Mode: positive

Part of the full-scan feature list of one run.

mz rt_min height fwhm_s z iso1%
914.697 3.78 2.5e4 3 - -
913.691 3.78 2.3e4 2 - -
768.240 3.78 2.1e4 2 - -
768.070 3.78 1.5e4 2 3 111
788.921 3.78 1.5e4 2 2 49
946.504 3.78 1.3e4 3 - -
946.708 3.78 1.2e4 3 - -
886.049 3.78 1.1e4 3 - -
789.085 3.78 1.0e4 3 - -
789.253 3.78 1.0e4 3 - -
946.903 3.78 8.2e3 3 - -
918.488 3.78 7.4e3 2 - -
658.784 3.78 6.9e3 3 - -
658.634 3.78 6.8e3 3 - -
922.282 3.78 5.8e3 2 - -
658.493 3.78 5.5e3 2 - -
774.401 3.78 5.5e3 3 - -
596.382 3.78 3.6e4 2 3 85
598.032 3.78 2.3e4 2 3 85
921.687 3.78 1.4e4 3 - -
921.886 3.78 1.3e4 3 - -
768.571 3.78 1.1e4 3 - -
946.298 3.78 9.0e3 2 - -
765.575 3.78 7.7e3 2 2 59
590.702 3.78 7.2e3 2 3 102
767.900 3.78 6.3e3 3 - -
918.685 3.78 6.1e3 3 - -
888.026 3.78 5.7e3 2 2 109
653.354 3.78 5.6e3 2 - -
385.146 3.79 1.9e4 2 1 16
611.056 3.80 3.5e4 2 3 93
612.708 3.80 2.3e4 2 3 87
907.560 3.80 1.1e4 2 2 94
156.041 3.80 9.4e3 128 - -
605.377 3.80 6.6e3 2 3 107
464.034 3.80 5.7e3 2 - -
625.731 3.81 3.1e4 2 3 96
475.042 3.81 8.0e3 2 2 50
475.294 3.81 7.6e3 2 - -
473.805 3.81 5.8e3 2 - -
932.049 3.81 5.4e3 2 - -
627.382 3.82 2.0e4 2 3 95
929.573 3.82 1.1e4 2 2 88
620.055 3.82 6.5e3 2 3 93
635.070 3.82 5.8e3 2 - -
640.405 3.83 3.2e4 2 3 92
642.056 3.83 2.0e4 2 3 94
844.252 3.83 1.7e4 2 - -
844.054 3.83 1.4e4 2 - -
844.453 3.83 1.4e4 2 - -
486.049 3.83 1.1e4 2 2 46
486.300 3.83 9.8e3 2 - -
844.651 3.83 9.4e3 2 - -
484.813 3.83 9.0e3 2 2 50
634.726 3.83 6.7e3 2 - -
951.593 3.83 9.1e3 2 2 91
782.564 3.83 7.9e3 13 - -
485.067 3.83 7.3e3 2 - -
759.571 3.83 6.4e3 22 - -
732.554 3.83 6.4e3 19 - -
481.792 3.83 5.4e3 2 - -
130.966 3.84 2.1e4 124 - -
255.945 3.84 1.2e4 3 - -
973.599 3.84 8.5e3 2 2 96
498.297 3.84 8.0e3 2 - -
493.049 3.84 5.6e3 2 - -
644.055 3.84 5.4e3 2 - -
655.080 3.84 2.6e4 2 3 96
656.731 3.84 1.8e4 2 3 92
497.308 3.84 1.3e4 2 - -
496.070 3.84 1.3e4 2 - -
495.820 3.84 1.1e4 2 2 60
491.815 3.84 6.9e3 2 - -
497.556 3.84 6.9e3 2 - -
758.567 3.85 1.3e4 24 - -
497.061 3.85 1.1e4 2 - -
995.616 3.85 7.8e3 2 2 103
158.961 3.85 7.4e3 127 - -
669.757 3.85 2.5e4 2 3 94
508.313 3.85 1.8e4 2 - -
671.409 3.85 1.5e4 2 3 103
506.829 3.85 1.5e4 2 2 54
508.064 3.85 1.4e4 2 2 59
507.076 3.85 1.3e4 2 - -
995.606 3.85 7.5e3 3 2 108
509.303 3.85 7.3e3 1 - -
509.551 3.85 6.9e3 2 - -
502.818 3.85 6.8e3 2 - -
124.086 3.85 6.6e3 51 - -
503.803 3.85 6.2e3 2 - -
504.058 3.85 6.1e3 2 - -
684.431 3.86 2.1e4 2 3 106
519.323 3.86 1.9e4 2 - -
518.084 3.86 1.8e4 2 - -
517.833 3.86 1.8e4 2 2 53
519.070 3.86 1.7e4 2 2 59
866.869 3.86 1.1e4 2 - -
866.668 3.86 9.7e3 2 - -
867.069 3.86 9.4e3 2 - -
867.268 3.86 6.7e3 3 - -
686.082 3.87 1.3e4 2 3 104
520.310 3.87 9.7e3 2 2 41
786.592 3.87 7.4e3 5 - -
513.577 3.87 7.1e3 2 - -
513.824 3.87 7.0e3 2 - -
514.813 3.87 5.8e3 2 2 53
530.076 3.87 1.6e4 2 2 75
529.092 3.88 2.1e4 2 - -
530.325 3.88 1.9e4 2 - -
699.104 3.88 1.9e4 2 3 106
528.839 3.88 1.7e4 2 2 66
700.757 3.88 1.2e4 2 3 97
531.571 3.88 8.7e3 2 - -
524.834 3.88 7.8e3 2 - -
524.581 3.88 7.4e3 2 2 54
525.820 3.88 6.9e3 2 2 48
526.072 3.88 5.5e3 2 - -
255.942 3.88 1.1e4 4 - -
531.315 3.88 8.9e3 2 - -
541.333 3.89 2.4e4 2 - -
540.095 3.89 2.2e4 2 - -
541.085 3.89 2.0e4 2 2 67
713.779 3.89 1.8e4 2 3 97
535.589 3.89 7.6e3 2 2 48
537.078 3.89 6.3e3 2 - -
714.798 3.89 5.5e3 3 - -
540.344 3.89 1.2e4 2 - -
715.432 3.89 1.1e4 2 3 104
542.574 3.89 1.1e4 1 - -
535.836 3.89 8.1e3 2 - -
552.340 3.90 2.4e4 2 - -
552.089 3.90 2.2e4 2 2 63
550.851 3.90 2.1e4 2 2 67
728.457 3.90 1.7e4 2 3 113
730.110 3.90 1.1e4 2 3 110
546.595 3.90 6.3e3 2 - -
551.606 3.90 5.6e3 2 - -
551.103 3.90 2.3e4 2 - -
553.584 3.90 1.1e4 2 - -
553.331 3.90 1.1e4 2 - -
564.336 3.91 1.0e4 2 2 60
563.849 3.91 6.4e3 2 - -
563.348 3.91 2.5e4 2 - -
562.110 3.91 2.5e4 2 - -
563.097 3.91 2.2e4 2 2 67
561.859 3.91 2.1e4 2 2 76
743.131 3.91 1.2e4 2 3 124
564.592 3.91 1.1e4 2 - -
744.781 3.91 9.8e3 2 3 109
557.853 3.91 7.8e3 1 - -
562.609 3.91 7.1e3 2 - -
399.769 3.92 9.4e3 21 - -
573.617 3.92 8.8e3 2 - -
784.581 3.92 7.2e3 20 - -
574.858 3.92 6.8e3 2 - -
570.099 3.92 5.5e3 2 - -
573.117 3.93 2.9e4 2 - -
574.355 3.93 2.7e4 2 - -
574.105 3.93 2.5e4 2 2 71
572.865 3.93 2.3e4 2 2 76
575.597 3.93 1.3e4 2 - -
757.809 3.93 1.2e4 2 3 115
575.347 3.93 1.1e4 2 2 72
759.794 3.93 8.3e3 2 - -
568.609 3.93 6.4e3 2 - -
774.131 3.93 9.2e3 1 3 94
584.123 3.94 3.0e4 2 - -
585.360 3.94 3.0e4 2 - -
585.113 3.94 2.7e4 2 2 68
583.872 3.94 2.4e4 2 2 82
586.599 3.94 1.3e4 2 - -
772.480 3.94 1.0e4 3 3 145
584.625 3.94 8.7e3 1 - -
579.867 3.94 7.7e3 2 - -
579.612 3.94 7.1e3 2 2 58
908.745 3.94 6.5e3 2 2 61
760.583 3.94 2.6e4 21 - -
427.259 3.94 1.4e4 2 - -
586.351 3.94 1.0e4 2 2 73
786.599 3.94 1.0e4 14 - -
789.143 3.94 9.2e3 2 3 78
590.875 3.94 7.9e3 2 - -
597.861 3.94 7.7e3 2 - -
595.131 3.95 3.2e4 2 - -
596.369 3.95 3.0e4 2 - -
594.878 3.95 2.6e4 2 2 81
596.116 3.95 2.4e4 2 2 69
597.612 3.95 1.3e4 2 - -
787.161 3.95 1.1e4 2 3 124
595.630 3.95 1.0e4 2 - -
596.871 3.95 9.0e3 2 - -
590.618 3.95 6.5e3 2 2 75
607.376 3.95 3.2e4 2 - -
608.368 3.95 1.2e4 2 2 80
801.834 3.95 1.1e4 2 3 133
606.638 3.95 1.0e4 2 - -
607.878 3.95 8.9e3 2 - -
803.481 3.95 7.0e3 2 3 123
785.593 3.95 6.2e3 5 - -
606.135 3.96 3.4e4 2 - -
605.884 3.96 2.6e4 2 2 82
607.124 3.96 2.3e4 2 2 86
608.618 3.96 1.3e4 2 - -
816.512 3.96 9.0e3 2 3 158
601.878 3.96 7.5e3 2 - -
818.828 3.96 6.3e3 3 - -
617.142 3.96 4.0e4 2 - -
618.383 3.96 3.4e4 2 - -
616.893 3.96 2.6e4 2 2 96
618.129 3.96 2.6e4 2 2 80
617.643 3.96 1.2e4 2 - -
782.567 3.96 9.9e3 10 - -
818.490 3.96 8.9e3 2 - -
818.168 3.96 7.9e3 2 - -
498.112 3.96 7.3e3 2 - -
612.633 3.96 5.9e3 2 2 93
612.884 3.97 9.1e3 2 - -
619.874 3.97 8.0e3 1 - -
498.312 3.97 7.1e3 2 - -
499.107 3.97 6.3e3 2 - -
628.150 3.97 4.5e4 2 - -
629.391 3.97 3.9e4 2 - -
629.137 3.97 2.9e4 2 2 82
630.377 3.97 1.5e4 2 2 74
507.114 3.97 1.4e4 2 - -
628.653 3.97 1.4e4 2 - -
831.190 3.97 1.3e4 3 3 125
629.894 3.97 1.1e4 1 - -
833.174 3.97 1.0e4 2 3 80
623.890 3.97 9.5e3 2 - -
508.109 3.97 8.5e3 2 - -
506.126 3.97 7.9e3 2 - -
507.316 3.97 7.7e3 2 - -
503.710 3.97 6.9e3 2 - -
503.507 3.97 6.7e3 2 - -
502.719 3.97 5.7e3 2 - -
627.896 3.98 2.9e4 3 2 110
630.635 3.98 1.6e4 2 - -
624.881 3.98 6.1e3 1 - -
757.404 3.98 6.1e3 2 - -
508.313 3.98 5.5e3 2 - -
639.153 3.98 5.1e4 2 - -
640.394 3.98 4.4e4 2 - -
638.904 3.98 3.8e4 2 2 84
640.143 3.98 3.2e4 2 2 98
515.921 3.98 2.2e4 2 - -
641.389 3.98 1.8e4 2 2 72
515.721 3.98 1.8e4 2 - -
845.857 3.98 1.4e4 2 3 123
514.931 3.98 1.3e4 2 - -
634.899 3.98 1.2e4 3 - -
516.121 3.98 1.1e4 2 - -
847.511 3.98 1.1e4 2 3 109
514.729 3.98 1.0e4 2 - -
512.515 3.98 9.6e3 2 - -
515.132 3.98 8.0e3 2 - -
512.314 3.98 7.8e3 2 - -
516.324 3.98 6.2e3 2 - -
636.136 3.98 5.8e3 2 - -
511.325 3.98 5.6e3 2 - -
650.166 3.99 5.7e4 2 - -
441.274 3.99 2.2e4 2 - -
641.637 3.99 1.9e4 2 - -
651.902 3.99 1.5e4 2 - -
516.916 3.99 1.4e4 2 - -
635.153 3.99 7.2e3 2 - -
511.525 3.99 7.0e3 2 - -
642.867 3.99 5.6e3 2 - -
524.138 3.99 5.3e3 2 - -
651.400 3.99 4.8e4 2 - -
651.148 3.99 3.9e4 2 2 89
649.914 3.99 3.9e4 2 2 99
524.726 3.99 3.2e4 2 - -
524.525 3.99 2.6e4 2 - -
523.739 3.99 2.1e4 2 - -
652.644 3.99 2.1e4 2 - -
524.930 3.99 2.0e4 2 - -
525.718 3.99 2.0e4 2 - -
650.666 3.99 1.9e4 2 - -
652.395 3.99 1.9e4 3 2 74
860.534 3.99 1.8e4 2 3 130
523.938 3.99 1.5e4 2 - -
523.535 3.99 1.4e4 2 - -
862.188 3.99 1.3e4 2 3 125
645.905 3.99 1.3e4 2 - -
521.322 3.99 1.3e4 2 - -
521.121 3.99 1.1e4 2 - -
520.333 3.99 1.1e4 2 - -
645.652 3.99 9.0e3 2 2 89
525.127 3.99 8.7e3 2 - -
521.523 3.99 7.6e3 2 - -
647.144 3.99 7.5e3 1 - -
520.130 3.99 7.3e3 2 - -
520.533 3.99 7.3e3 2 - -
653.877 3.99 6.2e3 1 - -
637.385 3.99 6.1e3 2 - -
626.379 3.99 5.3e3 2 - -
662.407 4.00 5.5e4 2 - -
660.917 4.00 4.9e4 2 2 96
533.535 4.00 4.6e4 2 - -
662.156 4.00 4.5e4 2 2 89
533.330 4.00 3.4e4 3 - -
533.733 4.00 3.2e4 2 - -
661.670 4.00 2.2e4 2 - -
532.341 4.00 2.2e4 2 - -
663.401 4.00 2.1e4 2 2 85
532.742 4.00 2.0e4 2 - -
662.910 4.00 1.9e4 2 - -
530.127 4.00 1.8e4 2 - -
876.866 4.00 1.7e4 2 3 123
529.924 4.00 1.5e4 2 - -
530.326 4.00 1.3e4 2 - -
533.932 4.00 1.1e4 2 - -
528.934 4.00 1.1e4 1 - -
534.105 4.00 7.8e3 2 1 52
658.151 4.00 7.6e3 2 - -
522.315 4.00 7.4e3 1 - -
653.625 4.00 5.9e3 1 2 74
541.347 4.00 5.0e4 2 - -
542.541 4.00 4.4e4 2 - -
532.543 4.00 3.4e4 2 - -
541.551 4.00 3.0e4 2 - -
534.528 4.00 3.0e4 2 - -
663.650 4.00 2.7e4 2 - -
891.538 4.00 2.2e4 2 3 111
673.915 4.00 2.1e4 2 2 123
538.928 4.00 2.1e4 2 - -
534.726 4.00 1.9e4 2 - -
542.744 4.00 1.7e4 2 - -
667.915 4.00 1.6e4 2 - -
656.910 4.00 1.4e4 3 - -
877.519 4.00 1.4e4 2 - -
876.211 4.00 9.9e3 2 - -
668.171 4.00 9.8e3 2 - -
529.338 4.00 9.2e3 2 - -
533.130 4.00 8.7e3 2 - -
657.164 4.00 8.4e3 2 - -
547.312 4.00 7.2e3 2 - -
554.535 4.00 6.7e3 2 - -
542.342 4.01 6.5e4 2 - -
671.925 4.01 5.6e4 2 2 111
673.162 4.01 5.3e4 2 2 89
542.134 4.01 4.7e4 3 - -
543.335 4.01 4.5e4 1 - -
674.658 4.01 3.5e4 2 - -
541.143 4.01 3.0e4 2 - -
543.128 4.01 3.0e4 2 - -
672.674 4.01 2.9e4 2 - -
889.883 4.01 2.7e4 3 3 130
537.941 4.01 2.0e4 2 - -
875.207 4.01 1.7e4 3 3 181
537.740 4.01 1.3e4 2 - -
538.141 4.01 1.3e4 2 - -
675.638 4.01 9.1e3 2 - -
675.890 4.01 8.2e3 2 - -
543.911 4.01 7.7e3 2 - -
648.394 4.01 6.7e3 3 - -
231.907 4.01 7.5e3 15 - -
550.943 4.02 6.7e4 2 - -
684.172 4.02 5.3e4 2 2 94
552.137 4.02 5.1e4 2 - -
549.956 4.02 4.9e4 3 - -
552.339 4.02 4.2e4 2 - -
551.935 4.02 4.0e4 2 - -
685.667 4.02 3.7e4 2 - -
904.559 4.02 3.4e4 2 3 136
683.682 4.02 3.2e4 2 - -
684.923 4.02 2.7e4 2 - -
685.412 4.02 2.7e4 2 2 86
547.734 4.02 2.5e4 2 - -
546.746 4.02 2.4e4 2 - -
551.549 4.02 2.4e4 2 - -
906.216 4.02 2.3e4 2 3 129
550.555 4.02 2.0e4 2 - -
546.947 4.02 1.7e4 2 - -
547.533 4.02 1.7e4 2 - -
552.916 4.02 1.6e4 2 1 39
690.183 4.02 1.4e4 2 - -
686.896 4.02 1.1e4 2 - -
907.869 4.02 1.0e4 2 3 105
686.644 4.02 8.0e3 2 - -
551.714 4.02 7.7e3 2 - -
552.714 4.02 5.8e3 2 - -
695.179 4.03 6.7e4 2 2 102
558.758 4.03 6.1e4 2 - -
919.569 4.03 5.9e4 2 - -
561.145 4.03 4.9e4 2 - -
919.900 4.03 4.5e4 2 - -
560.349 4.03 3.8e4 3 - -
696.420 4.03 3.4e4 3 2 83
920.889 4.03 3.4e4 1 3 128
556.541 4.03 3.2e4 1 - -
695.927 4.03 3.0e4 2 - -
559.361 4.03 3.0e4 2 - -
556.338 4.03 2.9e4 2 - -
556.742 4.03 2.2e4 1 1 59
920.234 4.03 2.2e4 2 - -
561.736 4.03 1.8e4 2 - -
922.543 4.03 1.4e4 2 3 114
564.923 4.03 1.2e4 2 - -
